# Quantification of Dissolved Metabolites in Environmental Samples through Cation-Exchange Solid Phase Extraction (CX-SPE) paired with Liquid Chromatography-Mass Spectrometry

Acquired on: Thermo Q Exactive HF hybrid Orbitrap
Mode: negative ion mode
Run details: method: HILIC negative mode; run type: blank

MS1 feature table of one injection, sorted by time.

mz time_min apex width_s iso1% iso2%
253.915 14.98 8.4e4 12 - -
402.805 14.98 6.0e4 27 - -
230.997 15.00 1.8e5 15 - -
114.994 15.00 1.2e5 11 - -
218.905 15.00 1.1e5 16 - -
478.791 15.00 1.1e5 15 - -
184.991 15.00 9.0e4 14 - -
134.915 15.00 7.4e4 17 - -
217.072 15.00 4.3e4 12 - -
243.100 15.00 3.8e4 6 - -
348.870 15.00 3.6e4 56 - -
330.893 15.01 4.9e4 14 - -
140.071 15.01 4.0e4 23 - -
110.035 15.03 2.2e5 66 - -
185.046 15.03 4.6e4 14 - -
76.987 15.03 4.4e4 17 - -
132.029 15.03 3.5e4 18 - -
216.981 15.04 2.7e5 13 - -
114.935 15.04 1.1e5 60 - -
380.823 15.04 9.5e4 21 - -
300.866 15.06 1.0e5 18 - -
190.965 15.06 4.9e4 10 - -
174.908 15.06 4.0e4 22 - -
78.958 15.06 3.6e4 19 - -
61.027 15.08 6.6e4 29 - -
366.838 15.08 5.3e4 15 - -
272.884 15.09 3.9e4 4 - -
224.906 15.11 2.6e5 71 - -
235.954 15.11 5.5e4 45 - -
94.040 15.11 4.0e4 27 - -
264.899 15.13 1.8e5 71 - -
406.831 15.14 3.9e4 22 - -
79.029 15.14 3.8e4 10 - -
188.094 15.14 3.5e4 9 - -
208.934 15.16 1.3e5 45 - -
94.992 15.16 5.0e4 14 - -
286.912 15.16 4.5e4 28 - -
84.044 15.16 4.2e4 49 - -
187.097 15.16 3.9e4 14 - -
210.932 15.21 5.7e4 50 - -
